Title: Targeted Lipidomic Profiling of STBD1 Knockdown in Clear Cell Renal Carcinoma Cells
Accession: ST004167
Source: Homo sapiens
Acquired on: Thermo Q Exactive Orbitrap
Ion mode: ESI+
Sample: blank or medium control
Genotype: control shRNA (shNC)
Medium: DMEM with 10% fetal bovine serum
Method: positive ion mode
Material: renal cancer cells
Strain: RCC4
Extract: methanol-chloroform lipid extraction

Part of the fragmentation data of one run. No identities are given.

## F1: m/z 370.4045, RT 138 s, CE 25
155.1683 <0.01>
155.9178 <0.01>
331.6927 <0.01>
370.4049 <1.00>

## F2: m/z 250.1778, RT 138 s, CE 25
82.8713 <0.07>
164.9313 <0.09>
177.1241 <0.06>
241.9870 <0.13>
250.1785 <1.00>

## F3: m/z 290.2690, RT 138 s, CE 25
242.2480 <0.17>
290.2688 <1.00>

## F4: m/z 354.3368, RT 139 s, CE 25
83.0861 <0.29>
97.1017 <0.36>
111.1172 <0.32>
149.1328 <0.10>
301.2888 <0.10>
309.3160 <0.12>
319.2996 <0.17>
330.9195 <0.30>
336.3270 <1.00>
354.3353 <0.69>

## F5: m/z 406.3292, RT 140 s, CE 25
99.0448 <0.11>
115.9118 <0.09>
360.3242 <1.00>
406.3279 <0.83>

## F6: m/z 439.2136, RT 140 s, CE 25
85.1070 <0.10>
88.1127 <0.47>
102.1283 <1.00>

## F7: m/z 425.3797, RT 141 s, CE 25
85.9336 <0.04>
88.1129 <0.09>
102.1283 <0.05>
136.0985 <0.04>
220.9342 <0.08>
425.3795 <1.00>

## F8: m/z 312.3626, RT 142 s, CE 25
90.0141 <0.03>
97.4838 <0.05>
127.3823 <0.03>
132.6651 <0.03>
138.6842 <0.03>
312.3622 <1.00>

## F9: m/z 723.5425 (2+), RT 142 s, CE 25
87.0447 <0.31>
97.4800 <0.22>
101.0968 <0.22>
108.0863 <0.27>
115.0757 <0.41>
117.0912 <1.00>
157.1228 <0.27>
175.1333 <0.38>
233.1732 <0.21>
1041.5740 <0.22>

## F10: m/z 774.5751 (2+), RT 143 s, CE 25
97.4841 <0.87>
99.0809 <0.52>
111.6147 <0.53>
117.0913 <0.98>
175.1325 <0.64>
188.0986 <0.50>
580.2317 <1.00>
580.3116 <0.56>
765.8190 <0.49>
1000.5414 <0.48>

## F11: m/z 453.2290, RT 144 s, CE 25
83.0379 <0.03>
102.1283 <1.00>
299.7109 <0.03>
300.2184 <0.03>
316.8708 <0.04>

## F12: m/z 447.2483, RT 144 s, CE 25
119.0861 <0.11>
148.9975 <0.83>
155.1565 <0.11>
299.2595 <0.27>
447.2475 <1.00>

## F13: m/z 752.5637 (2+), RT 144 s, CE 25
97.4803 <0.64>
108.0862 <0.29>
115.0759 <0.44>
117.0914 <1.00>
175.1335 <0.68>
233.1745 <0.40>
327.8484 <0.24>
724.5229 <0.25>
807.4772 <0.24>
1140.9038 <0.25>

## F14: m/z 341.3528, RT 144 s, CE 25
87.9314 <0.05>
95.0860 <0.06>
189.0547 <0.04>
241.2833 <0.06>
270.3151 <0.08>
324.3263 <0.34>
341.3568 <1.00>

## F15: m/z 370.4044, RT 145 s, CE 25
97.4838 <0.03>
103.4462 <0.01>
149.5481 <0.01>
313.4681 <0.01>
351.8136 <0.01>
370.4046 <1.00>

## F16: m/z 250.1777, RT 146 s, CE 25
109.9042 <0.05>
241.9881 <0.07>
250.1780 <1.00>

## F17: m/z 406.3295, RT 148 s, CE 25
93.8087 <0.08>
97.4797 <0.10>
123.8031 <0.10>
136.7163 <0.09>
138.7148 <0.09>
316.5112 <0.08>
360.3237 <1.00>
406.3284 <0.88>

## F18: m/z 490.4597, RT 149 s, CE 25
140.1435 <0.11>
296.3218 <0.02>
351.3232 <0.34>
377.3389 <0.07>
417.3741 <0.02>
490.4597 <1.00>

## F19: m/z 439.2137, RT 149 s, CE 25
83.0621 <0.10>
88.1127 <0.37>
102.1283 <1.00>
273.0350 <0.09>

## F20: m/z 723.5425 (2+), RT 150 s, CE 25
97.4833 <0.41>
108.0864 <0.51>
115.0756 <0.46>
117.0916 <1.00>
137.1083 <0.20>
175.1331 <0.57>
431.5021 <0.26>
560.9541 <0.26>
738.5709 <0.26>
746.0115 <0.29>

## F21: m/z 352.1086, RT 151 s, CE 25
97.4852 <0.05>
102.1283 <1.00>
128.4121 <0.04>
185.0181 <0.03>
249.4880 <0.04>
311.6135 <0.03>

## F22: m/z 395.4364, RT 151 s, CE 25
111.8517 <0.06>
172.8763 <0.07>
386.8906 <0.13>
395.4382 <1.00>

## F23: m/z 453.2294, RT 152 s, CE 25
102.1283 <1.00>
230.8081 <0.03>

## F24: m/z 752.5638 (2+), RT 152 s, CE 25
87.0447 <0.24>
97.4841 <0.18>
99.0811 <0.15>
108.0863 <0.27>
115.0758 <0.44>
117.0914 <1.00>
157.1231 <0.17>
175.1332 <0.55>
233.1754 <0.21>
1277.0598 <0.16>

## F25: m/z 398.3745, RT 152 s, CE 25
97.4809 <1.00>
130.2768 <0.27>
139.5730 <0.28>
205.9205 <0.30>
269.8201 <0.30>

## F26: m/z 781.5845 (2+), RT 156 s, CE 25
87.0448 <0.37>
97.4817 <0.29>
99.0812 <0.27>
108.0862 <0.29>
115.0760 <0.43>
117.0916 <1.00>
157.1225 <0.25>
175.1333 <0.54>
233.1751 <0.34>
291.2174 <0.19>

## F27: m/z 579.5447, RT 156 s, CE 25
151.9401 <0.04>
196.9571 <0.04>
276.1508 <0.05>
325.0284 <0.04>
350.0315 <0.04>
460.0569 <0.04>
579.5446 <1.00>

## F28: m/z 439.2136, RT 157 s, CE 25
88.1126 <0.35>
102.1283 <1.00>
141.8459 <0.09>
172.1155 <0.20>

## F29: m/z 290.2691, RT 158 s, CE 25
90.9771 <0.07>
242.2480 <0.18>
290.2682 <1.00>

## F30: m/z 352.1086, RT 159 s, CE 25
86.9834 <0.04>
96.0561 <0.05>
102.1283 <1.00>
272.2271 <0.04>

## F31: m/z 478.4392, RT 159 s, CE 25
97.4797 <0.07>
97.4854 <0.04>
98.1024 <0.03>
108.2758 <0.03>
112.0782 <0.04>
310.6046 <0.03>
398.5788 <0.04>
478.4391 <1.00>

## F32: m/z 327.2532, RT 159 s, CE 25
89.0603 <0.40>
95.0864 <0.27>
97.1015 <0.30>
109.1015 <0.29>
127.1124 <0.34>
149.0553 <0.22>
291.7581 <0.23>
293.9125 <0.31>
327.2527 <1.00>

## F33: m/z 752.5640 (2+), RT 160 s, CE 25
87.0448 <0.19>
97.4784 <0.25>
97.4846 <0.36>
99.0810 <0.19>
101.0967 <0.25>
108.0863 <0.15>
115.0758 <0.46>
117.0913 <1.00>
175.1328 <0.82>
233.1755 <0.34>

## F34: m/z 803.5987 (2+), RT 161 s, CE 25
83.9147 <0.33>
87.0446 <0.49>
97.4845 <0.73>
99.0808 <0.34>
101.0964 <0.38>
115.0756 <0.71>
117.0914 <1.00>
175.1337 <0.62>
233.1766 <0.40>
1185.8898 <0.41>

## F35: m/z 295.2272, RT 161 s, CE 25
104.1407 <0.44>
164.9196 <0.56>
266.8934 <1.00>
277.2165 <0.70>
295.2267 <0.56>

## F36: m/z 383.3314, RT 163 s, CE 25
82.2954 <0.07>
97.4790 <0.17>
97.4857 <0.18>
98.4249 <0.06>
102.3518 <0.07>
109.8554 <0.07>
136.4481 <0.06>
173.7031 <0.06>
225.1069 <0.06>
383.3310 <1.00>

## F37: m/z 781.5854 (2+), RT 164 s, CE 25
87.0447 <0.46>
97.4835 <0.30>
99.0809 <0.29>
101.0966 <0.24>
108.0860 <0.28>
115.0757 <0.58>
117.0915 <1.00>
137.1070 <0.33>
175.1330 <0.84>
233.1748 <0.48>

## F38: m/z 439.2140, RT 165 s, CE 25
84.6302 <0.15>
88.1127 <0.44>
97.4826 <0.31>
102.1280 <1.00>
102.2585 <0.19>
109.7130 <0.18>
202.0306 <0.16>

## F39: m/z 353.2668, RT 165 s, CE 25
77.0811 <0.12>
80.9494 <0.13>
90.9769 <0.14>
330.9187 <0.16>
353.2668 <1.00>

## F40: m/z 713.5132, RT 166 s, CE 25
101.0848 <0.02>
188.8404 <0.03>
216.9254 <0.02>
301.2128 <0.06>
435.2883 <0.04>
459.5022 <0.03>
713.5127 <1.00>

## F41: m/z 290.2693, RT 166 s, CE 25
88.8996 <0.05>
90.9768 <0.05>
242.2483 <0.14>
290.2679 <1.00>

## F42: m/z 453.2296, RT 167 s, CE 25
89.9624 <0.07>
102.1283 <1.00>
276.1371 <0.06>
316.8706 <0.12>
317.9932 <0.07>

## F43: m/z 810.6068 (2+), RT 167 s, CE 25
87.0448 <0.34>
97.4800 <0.28>
115.0758 <0.57>
117.0911 <1.00>
131.7046 <0.27>
157.1227 <0.39>
175.1333 <0.65>
233.1748 <0.42>
554.8840 <0.28>
752.3640 <0.24>

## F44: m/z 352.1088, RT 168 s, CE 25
102.1284 <1.00>
105.9193 <0.07>
178.8442 <0.08>
320.6639 <0.09>

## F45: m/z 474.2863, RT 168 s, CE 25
97.4802 <0.67>
119.0857 <1.00>

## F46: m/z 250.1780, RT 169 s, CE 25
164.9303 <0.01>
250.1779 <1.00>

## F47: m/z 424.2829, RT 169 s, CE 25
96.9931 <1.00>
97.4835 <0.27>
159.5672 <0.27>
237.1497 <0.35>
239.1498 <0.39>
318.6044 <0.28>

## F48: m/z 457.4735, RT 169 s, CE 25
212.2374 <0.21>
224.0122 <0.03>
228.2324 <0.98>
256.2365 <0.05>
256.2636 <1.00>
457.4726 <0.24>

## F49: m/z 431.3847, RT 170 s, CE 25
81.0128 <0.60>
81.0706 <0.90>
93.0702 <0.66>
95.0861 <0.74>
135.0241 <0.68>
209.1009 <0.65>
220.2423 <0.76>
228.1957 <1.00>
412.7127 <0.72>
431.3853 <0.77>

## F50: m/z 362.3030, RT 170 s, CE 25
93.1514 <0.01>
97.4821 <0.03>
114.6486 <0.01>
114.9352 <0.02>
122.7960 <0.01>
154.4055 <0.01>
362.3029 <1.00>

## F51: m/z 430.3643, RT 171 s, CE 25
119.9038 <1.00>
162.9792 <0.82>
170.8464 <0.96>
197.8083 <0.87>
232.8742 <0.92>
386.6628 <0.97>

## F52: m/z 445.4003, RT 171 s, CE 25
97.4818 <1.00>
182.0499 <0.31>

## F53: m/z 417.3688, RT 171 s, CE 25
81.0709 <0.79>
119.0863 <1.00>
120.0891 <0.60>
123.0109 <0.49>
231.2592 <0.54>
323.2775 <0.47>
346.1454 <0.49>
361.1944 <0.71>
403.3892 <0.54>

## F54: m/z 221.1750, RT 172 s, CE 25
81.0193 <1.00>
90.9773 <0.87>
94.0270 <0.87>
108.0425 <0.19>
118.9635 <0.09>
122.0579 <0.10>
136.0735 <0.14>
150.0895 <0.20>
203.1795 <0.10>
212.8098 <0.09>

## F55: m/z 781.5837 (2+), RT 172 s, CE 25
87.0449 <0.37>
97.4833 <0.15>
99.0809 <0.23>
108.0862 <0.30>
115.0758 <0.52>
117.0914 <1.00>
157.1225 <0.33>
175.1329 <0.73>
231.1593 <0.14>
233.1756 <0.37>

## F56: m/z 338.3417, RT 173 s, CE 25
81.0707 <0.17>
83.0862 <0.23>
88.1127 <0.20>
95.0863 <0.14>
97.1017 <0.29>
109.1015 <0.17>
111.1171 <0.16>
303.3042 <0.24>
321.3160 <0.27>
338.3404 <1.00>

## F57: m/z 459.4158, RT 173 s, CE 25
119.0861 <1.00>
127.9991 <0.59>
181.1560 <0.60>
234.9551 <0.72>
257.2670 <0.74>
273.1671 <0.60>
281.9417 <0.69>
295.1715 <0.60>

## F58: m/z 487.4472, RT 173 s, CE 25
83.6336 <0.14>
84.8375 <0.14>
97.4817 <0.52>
98.5033 <0.14>
100.2788 <0.14>
102.1283 <1.00>
136.7875 <0.14>
369.8659 <0.16>

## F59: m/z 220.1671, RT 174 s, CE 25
90.9775 <0.45>
152.8698 <0.15>
164.9585 <0.14>
220.1700 <1.00>

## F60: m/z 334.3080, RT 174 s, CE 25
82.8140 <0.40>
97.4801 <1.00>
97.4853 <0.52>
99.8069 <0.43>
183.0456 <0.44>
230.1093 <0.45>
241.4677 <0.45>
334.3066 <0.62>

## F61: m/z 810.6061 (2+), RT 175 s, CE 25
87.0447 <0.38>
97.4820 <0.33>
101.0967 <0.23>
108.0863 <0.32>
115.0763 <0.46>
117.0914 <1.00>
157.1221 <0.29>
159.1379 <0.18>
175.1331 <0.68>
233.1754 <0.27>

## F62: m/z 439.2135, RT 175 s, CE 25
88.1128 <0.38>
91.0798 <0.10>
102.1283 <1.00>
314.2288 <0.11>

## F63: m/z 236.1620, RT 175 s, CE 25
120.1550 <0.05>
236.1626 <1.00>

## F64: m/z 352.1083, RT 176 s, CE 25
102.1282 <1.00>
109.1480 <0.09>
142.1592 <0.18>
181.1189 <0.10>

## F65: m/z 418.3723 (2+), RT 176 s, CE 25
75.9109 <0.39>
97.4832 <1.00>
119.8155 <0.47>
328.8225 <0.51>
344.5304 <0.42>
555.7752 <0.44>
574.0095 <0.51>

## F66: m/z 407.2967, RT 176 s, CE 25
110.9498 <0.14>
129.0620 <0.14>
147.1076 <0.17>
248.1633 <0.29>
249.1653 <0.43>
266.1721 <0.67>
267.1768 <1.00>
347.1135 <0.15>
361.3275 <0.41>
407.2912 <0.78>

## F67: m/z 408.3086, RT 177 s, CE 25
81.0193 <1.00>
94.0271 <0.31>
150.0891 <0.17>
164.1049 <0.16>
178.1207 <0.13>
192.1366 <0.09>
206.1524 <0.13>
221.1753 <0.29>
250.1780 <0.98>
266.1728 <0.27>

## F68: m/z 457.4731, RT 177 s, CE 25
166.1377 <0.03>
200.2014 <0.08>
215.0236 <0.03>
228.2323 <1.00>
256.2637 <0.92>
256.2897 <0.06>
284.2941 <0.04>
457.4729 <0.34>

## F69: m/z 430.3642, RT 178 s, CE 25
109.0762 <0.90>
125.1408 <0.85>
258.9896 <1.00>
311.3282 <0.96>
312.8647 <0.97>

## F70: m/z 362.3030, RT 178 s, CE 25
81.0887 <0.02>
120.8481 <0.02>
166.9254 <0.02>
200.1531 <0.02>
362.3030 <1.00>

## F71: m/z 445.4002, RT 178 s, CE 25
83.7810 <0.33>
97.4832 <1.00>
144.2647 <0.41>

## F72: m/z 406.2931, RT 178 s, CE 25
248.1621 <0.45>
266.1726 <1.00>
360.3234 <0.34>

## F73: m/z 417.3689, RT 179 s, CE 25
82.0946 <0.55>
119.0856 <0.74>
120.0893 <0.62>
148.0754 <1.00>
158.0856 <0.55>

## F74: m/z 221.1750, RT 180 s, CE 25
81.0193 <0.36>
90.9772 <1.00>
94.0269 <0.22>
109.1016 <0.09>
128.1532 <0.07>
150.0892 <0.07>
203.1799 <0.11>

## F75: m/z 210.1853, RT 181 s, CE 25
210.0786 <0.12>
210.1139 <0.14>
210.1332 <0.09>
210.1855 <1.00>

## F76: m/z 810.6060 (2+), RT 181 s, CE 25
87.0448 <0.43>
99.0811 <0.41>
101.0968 <0.31>
108.0864 <0.42>
115.0761 <0.59>
117.0915 <1.00>
137.1069 <0.23>
157.1224 <0.34>
175.1333 <0.87>
233.1758 <0.40>

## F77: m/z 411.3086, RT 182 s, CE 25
95.0954 <0.03>
294.7500 <0.04>
411.3083 <1.00>

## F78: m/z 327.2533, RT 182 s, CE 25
81.0706 <0.37>
109.1011 <0.37>
127.1117 <0.52>
133.0860 <0.44>
200.0498 <0.33>
327.2526 <1.00>

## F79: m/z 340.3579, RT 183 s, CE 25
238.8202 <0.04>
285.9333 <0.05>
321.1117 <0.05>
340.3572 <1.00>

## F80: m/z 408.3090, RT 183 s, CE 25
81.0193 <1.00>
94.0269 <0.41>
142.1831 <0.24>
198.9131 <0.27>
221.1758 <0.30>
250.1775 <0.73>

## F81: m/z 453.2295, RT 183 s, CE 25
102.1283 <1.00>
316.8706 <0.03>

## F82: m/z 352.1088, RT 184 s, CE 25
86.1664 <0.04>
97.4779 <0.03>
97.4838 <0.09>
102.1284 <1.00>
153.7540 <0.03>
203.5679 <0.03>
267.7101 <0.03>

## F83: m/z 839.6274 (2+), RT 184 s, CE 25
87.0447 <0.38>
97.4823 <0.30>
99.0809 <0.17>
101.0966 <0.26>
108.0863 <0.25>
115.0753 <0.61>
117.0912 <1.00>
157.1223 <0.25>
175.1334 <0.73>
233.1749 <0.21>

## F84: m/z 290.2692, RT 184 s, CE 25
116.0762 <0.07>
125.8974 <0.07>
195.9895 <0.06>
210.7843 <0.07>
242.2470 <0.18>
290.2682 <1.00>

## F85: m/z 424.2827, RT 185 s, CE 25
96.9930 <1.00>
219.1910 <0.39>
236.8161 <0.42>
239.1494 <0.52>
243.7923 <0.47>
302.1461 <0.41>

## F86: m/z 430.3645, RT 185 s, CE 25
77.9847 <0.79>
93.9768 <0.86>
97.4836 <1.00>
108.5929 <0.82>
117.7311 <0.97>
345.5280 <1.00>

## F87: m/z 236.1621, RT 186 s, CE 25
103.8782 <0.04>
166.1057 <0.04>
218.2007 <0.04>
236.1627 <1.00>

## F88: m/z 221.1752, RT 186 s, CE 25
81.0193 <0.65>
87.9319 <0.07>
90.9772 <1.00>
94.0269 <0.57>
95.0857 <0.10>
108.0422 <0.07>
136.0737 <0.16>
150.0886 <0.09>
203.1807 <0.12>
221.1717 <0.13>

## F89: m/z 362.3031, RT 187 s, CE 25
228.1058 <0.02>
362.3033 <1.00>

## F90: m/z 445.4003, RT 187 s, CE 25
90.5104 <0.41>
97.4820 <1.00>
163.4097 <0.40>

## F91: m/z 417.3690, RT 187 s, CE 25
97.4807 <1.00>
114.4613 <0.62>
119.0858 <0.85>
134.3562 <0.54>
135.6869 <0.53>
138.7708 <0.47>
222.5751 <0.51>
225.5282 <0.68>
320.8435 <0.65>
334.9891 <0.65>

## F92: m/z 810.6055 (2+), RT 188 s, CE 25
87.0447 <0.26>
99.0812 <0.25>
101.0967 <0.23>
108.0863 <0.41>
115.0756 <0.38>
117.0916 <1.00>
157.1225 <0.24>
175.1329 <0.46>
227.2004 <0.35>
233.1758 <0.20>

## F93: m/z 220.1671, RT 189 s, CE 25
90.9772 <0.53>
116.0917 <0.15>
220.1691 <1.00>

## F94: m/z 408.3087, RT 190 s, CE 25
81.0193 <1.00>
94.0267 <0.29>
150.0891 <0.16>
164.1048 <0.16>
178.1200 <0.17>
206.1519 <0.17>
221.1753 <0.32>
236.1621 <0.09>
250.1776 <0.76>
266.1735 <0.18>

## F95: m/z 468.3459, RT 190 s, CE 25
89.0606 <1.00>
125.8431 <0.43>
133.0862 <0.75>
377.8873 <0.53>

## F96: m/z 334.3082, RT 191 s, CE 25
83.0953 <0.90>
120.9665 <0.91>
166.9761 <1.00>
231.0144 <0.88>

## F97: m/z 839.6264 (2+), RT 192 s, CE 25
87.0447 <0.34>
97.4846 <0.15>
99.0811 <0.29>
101.0963 <0.15>
108.0861 <0.14>
115.0758 <0.43>
117.0915 <1.00>
157.1228 <0.39>
175.1331 <0.76>
233.1755 <0.49>

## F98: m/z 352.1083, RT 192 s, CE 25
89.0160 <0.04>
102.1283 <1.00>
306.2533 <0.04>
322.8996 <0.05>

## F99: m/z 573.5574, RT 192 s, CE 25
82.9865 <0.04>
182.9592 <0.04>
256.2638 <1.00>
542.1007 <0.05>

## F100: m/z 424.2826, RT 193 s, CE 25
96.9931 <1.00>
102.9647 <0.55>
153.9124 <0.46>
194.0936 <0.46>
237.1488 <0.87>
276.0312 <0.51>

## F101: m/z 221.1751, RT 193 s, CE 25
81.0194 <0.49>
90.9774 <1.00>
94.0270 <0.53>
95.0346 <0.12>
108.0431 <0.09>
150.0890 <0.14>
164.1053 <0.08>

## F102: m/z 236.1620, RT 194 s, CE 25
224.8311 <0.05>
236.1625 <1.00>

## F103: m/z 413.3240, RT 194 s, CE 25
413.3239 <1.00>

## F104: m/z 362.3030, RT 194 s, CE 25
76.5530 <0.03>
89.6918 <0.03>
90.9771 <0.04>
97.4802 <0.04>
322.6328 <0.03>
362.3032 <1.00>

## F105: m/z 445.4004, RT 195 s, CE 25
77.1594 <0.79>
108.4612 <0.84>
189.8390 <1.00>
359.0314 <0.97>
367.7020 <0.98>

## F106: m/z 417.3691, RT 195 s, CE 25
100.1218 <0.38>
119.0858 <1.00>
120.0888 <0.57>
143.0861 <0.36>
170.7981 <0.39>
346.8962 <0.38>
356.6505 <0.41>
417.3747 <0.85>

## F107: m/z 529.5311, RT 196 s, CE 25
104.1075 <0.11>
184.0736 <0.11>
228.2324 <0.05>
256.2637 <1.00>

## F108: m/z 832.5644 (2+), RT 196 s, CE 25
89.0604 <0.27>
97.4797 <0.08>
133.0864 <0.19>
227.2008 <1.00>
634.5253 <0.09>
1020.1897 <0.08>
1199.1011 <0.09>
1317.9709 <0.09>
1595.9080 <0.10>
1649.7917 <0.09>

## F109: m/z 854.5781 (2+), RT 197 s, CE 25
89.0602 <0.13>
97.4798 <0.14>
97.4856 <0.14>
106.6921 <0.09>
133.0861 <0.17>
140.7378 <0.08>
227.2010 <1.00>
228.2042 <0.11>
296.0146 <0.08>
1287.3669 <0.09>

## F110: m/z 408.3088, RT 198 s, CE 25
81.0191 <0.74>
92.3820 <0.60>
97.4838 <1.00>
195.1233 <0.62>
327.0044 <0.60>

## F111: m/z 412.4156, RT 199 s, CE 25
212.2372 <1.00>
227.2012 <0.56>
230.2466 <0.21>
412.4140 <0.96>

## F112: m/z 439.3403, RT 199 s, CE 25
88.1128 <0.24>
90.9776 <0.04>
102.1283 <0.65>
292.9876 <0.04>
439.3401 <1.00>

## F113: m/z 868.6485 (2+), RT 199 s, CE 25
87.0447 <0.50>
99.0808 <0.26>
101.0967 <0.22>
108.0859 <0.26>
115.0758 <0.72>
117.0914 <1.00>
157.1228 <0.24>
175.1328 <0.50>
233.1748 <0.47>
579.9731 <0.55>

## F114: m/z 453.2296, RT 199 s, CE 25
102.1283 <1.00>
131.0194 <0.03>
316.8708 <0.03>

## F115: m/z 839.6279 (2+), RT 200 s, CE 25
87.0448 <0.35>
97.4851 <0.14>
99.0812 <0.28>
101.0968 <0.24>
108.0861 <0.35>
115.0758 <0.46>
117.0914 <1.00>
157.1226 <0.30>
175.1334 <0.65>
233.1753 <0.21>

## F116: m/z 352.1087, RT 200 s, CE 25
102.1284 <1.00>
173.8638 <0.06>
284.3550 <0.06>

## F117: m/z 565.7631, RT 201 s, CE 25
75.2820 <0.57>
77.7732 <0.63>
81.7684 <0.60>
117.0912 <1.00>
151.3313 <0.61>
487.6470 <0.58>
551.2454 <0.58>

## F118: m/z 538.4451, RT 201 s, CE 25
85.9388 <0.16>
116.0963 <0.17>
191.0856 <0.17>
491.4398 <0.23>
538.4462 <1.00>
